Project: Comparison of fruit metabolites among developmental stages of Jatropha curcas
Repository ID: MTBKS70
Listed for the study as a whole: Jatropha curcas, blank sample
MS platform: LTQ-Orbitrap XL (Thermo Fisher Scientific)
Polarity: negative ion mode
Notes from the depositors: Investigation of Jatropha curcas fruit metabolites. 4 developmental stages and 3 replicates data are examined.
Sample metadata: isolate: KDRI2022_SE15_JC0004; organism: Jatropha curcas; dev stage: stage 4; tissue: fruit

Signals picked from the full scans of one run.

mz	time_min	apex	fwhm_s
191.023	9.75	4.5e5	17
987.265	9.75	3.2e5	10
288.986	9.75	2.7e5	17
627.984	9.75	2.7e5	12
628.991	9.75	1.8e5	12
997.440	9.75	1.4e5	13
191.057	9.75	1.3e5	10
191.037	9.75	8.6e4	10
405.028	9.78	5.8e5	17
597.054	9.78	3.0e5	13
407.004	9.78	2.7e5	17
191.028	9.78	2.6e5	12
191.031	9.78	1.0e5	13
435.957	9.80	1.4e5	17
650.984	9.83	1.4e5	17
635.010	9.83	8.7e4	12
274.980	9.86	1.7e5	12
578.084	9.89	9.8e4	16
501.144	9.89	8.1e4	9
159.030	9.98	6.1e5	14
235.045	9.98	9.7e4	12
217.035	10.00	1.5e5	14
254.114	10.06	3.1e5	11
353.019	10.06	8.0e4	23
509.169	10.09	9.1e4	28
1228.721	10.09	8.2e4	16
477.143	10.12	5.7e5	18
115.004	10.12	1.8e5	37
350.001	10.12	1.8e5	16
211.996	10.12	1.3e5	14
348.004	10.15	2.9e5	18
174.040	10.15	2.8e5	19
308.098	10.15	2.5e5	18
257.077	10.15	2.3e5	12
865.295	10.15	1.8e5	161
958.360	10.15	1.4e5	12
283.103	10.15	1.3e5	11
482.158	10.18	8.7e4	23
158.046	10.18	7.3e4	26
355.030	10.21	4.5e5	18
232.046	10.21	1.1e5	14
576.119	10.21	8.7e4	11
177.040	10.24	4.1e5	33
733.201	10.24	1.3e5	11
204.051	10.27	9.4e4	11
257.175	10.33	8.8e4	62
330.119	10.36	1.8e5	11
438.096	10.36	1.6e5	81
376.124	10.36	1.3e5	12
134.017	10.36	7.8e4	55
172.061	10.39	2.1e5	16
809.218	10.39	2.0e5	12
553.196	10.39	1.2e5	11
140.986	10.39	8.4e4	30
444.089	10.42	8.7e4	104
202.072	10.45	3.4e5	34
477.143	10.50	5.5e5	14
348.004	10.50	2.8e5	12
308.098	10.50	2.4e5	12
129.038	10.50	1.7e5	11
257.077	10.50	1.6e5	11
164.012	10.50	7.3e4	28
217.035	10.53	7.7e4	12
387.113	10.56	1.6e5	95
395.110	10.59	2.7e5	171
171.030	10.59	1.4e5	16
611.142	10.62	4.8e5	12
1450.793	10.65	9.9e4	21
173.009	10.68	1.8e5	21
232.046	10.68	8.4e4	14
386.075	10.71	1.5e5	53
268.961	10.71	1.1e5	55
1135.654	10.71	1.0e5	113
385.081	10.71	9.2e4	34
254.938	10.71	8.9e4	65
128.959	10.74	3.1e5	113
169.025	10.77	1.7e5	14
355.030	10.80	3.1e5	14
699.205	10.80	8.7e4	72
401.021	10.83	1.4e5	56
172.061	10.86	1.8e5	14
112.985	10.86	1.2e5	69
421.134	10.89	3.2e5	12
350.109	10.89	8.1e4	83
384.078	10.92	3.9e5	138
528.164	10.92	3.4e5	140
432.062	10.92	1.9e5	102
941.259	10.95	3.0e5	16
471.134	10.95	2.5e5	14
215.032	10.95	2.0e5	44
225.057	10.95	7.8e4	9
411.097	10.98	1.1e5	72
302.923	11.00	9.4e4	71
463.030	11.03	1.1e5	26
647.165	11.09	7.9e4	11
199.026	11.12	7.6e4	72
441.931	11.15	1.4e5	94
570.138	11.15	7.7e4	12
221.030	11.18	3.6e5	16
130.051	11.18	2.0e5	30
699.217	11.18	9.3e4	71
927.281	11.21	9.4e4	16
416.088	11.21	8.0e4	64
322.122	11.24	1.5e5	122
421.134	11.30	7.3e5	11
724.237	11.30	1.2e5	11
205.035	11.33	2.7e5	14
1050.290	11.36	7.9e4	90
266.964	11.39	6.3e5	161
265.970	11.39	1.2e5	23
439.933	11.39	9.9e4	76
256.935	11.39	9.7e4	65
225.065	11.39	9.6e4	11
197.066	11.39	7.9e4	30
381.139	11.39	7.7e4	12
204.087	11.42	2.8e5	14
653.031	11.42	2.2e5	11
233.066	11.42	1.1e5	11
326.012	11.45	7.0e5	11
187.024	11.45	6.0e5	14
169.014	11.45	2.5e5	18
698.089	11.45	1.7e5	11
326.514	11.45	1.4e5	9
962.496	11.48	1.7e5	157
348.075	11.48	1.0e5	20
179.002	11.51	3.2e5	27
543.140	11.54	8.1e4	7
194.032	11.56	3.8e5	9
793.223	11.56	1.9e5	9
265.082	11.56	1.4e5	12
381.066	11.56	1.0e5	9
219.077	11.59	2.0e5	7
1322.647	11.59	1.0e5	81
463.030	11.62	2.8e5	9
281.035	11.62	7.7e4	9
592.170	11.65	6.4e5	9
205.035	11.65	3.1e5	11
279.038	11.65	2.4e5	9
465.027	11.65	2.0e5	9
145.050	11.65	1.4e5	14
306.057	11.65	1.0e5	9
188.056	11.65	8.6e4	28
361.088	11.68	1.9e5	9
672.206	11.71	1.2e5	11
208.063	11.71	1.1e5	154
847.233	11.71	7.7e4	30
177.077	11.74	2.5e5	12
311.098	11.74	1.1e5	9
1180.434	11.74	9.8e4	9
147.030	11.77	4.7e5	25
737.233	11.77	3.3e5	7
265.092	11.77	3.2e5	9
471.134	11.77	1.6e5	9
614.200	11.77	1.0e5	7
189.040	11.80	1.8e5	9
765.228	11.80	1.5e5	11
504.083	11.80	8.5e4	14
731.414	11.83	1.2e5	12
273.001	11.83	9.4e4	12
200.980	11.83	8.6e4	14
297.082	11.86	1.9e5	11
336.988	11.86	1.8e5	18
947.344	11.86	1.7e5	18
235.045	11.86	1.5e5	12
338.985	11.86	1.4e5	12
295.103	11.86	1.2e5	9
578.171	11.86	8.0e4	14
1007.270	11.89	2.4e5	16
142.051	11.92	4.8e5	20
159.066	11.92	1.4e5	12
535.149	11.92	1.2e5	11
182.993	11.92	9.8e4	12
195.029	11.92	7.5e4	14
529.139	11.95	3.4e5	11
186.040	11.95	2.9e5	20
341.108	11.98	1.2e5	11
779.207	11.98	1.0e5	7
927.281	11.98	8.5e4	7
260.023	12.01	6.1e5	11
203.001	12.01	9.6e4	23
795.239	12.04	3.2e5	9
941.259	12.04	1.7e5	7
513.144	12.07	6.7e5	30
687.187	12.07	2.2e5	30
490.141	12.07	9.4e4	5
316.085	12.07	8.2e4	9
199.026	12.07	7.5e4	36
523.185	12.10	2.7e5	16
348.075	12.10	1.7e5	21
180.066	12.10	1.3e5	11
897.270	12.10	8.7e4	14
175.024	12.10	8.5e4	14
190.072	12.10	7.6e4	20
506.150	12.13	5.8e5	12
1034.290	12.13	9.7e4	25
1024.793	12.13	8.1e4	23
218.066	12.13	7.5e4	25
809.254	12.16	2.7e5	20
334.972	12.19	5.3e5	20
231.014	12.19	4.4e5	9
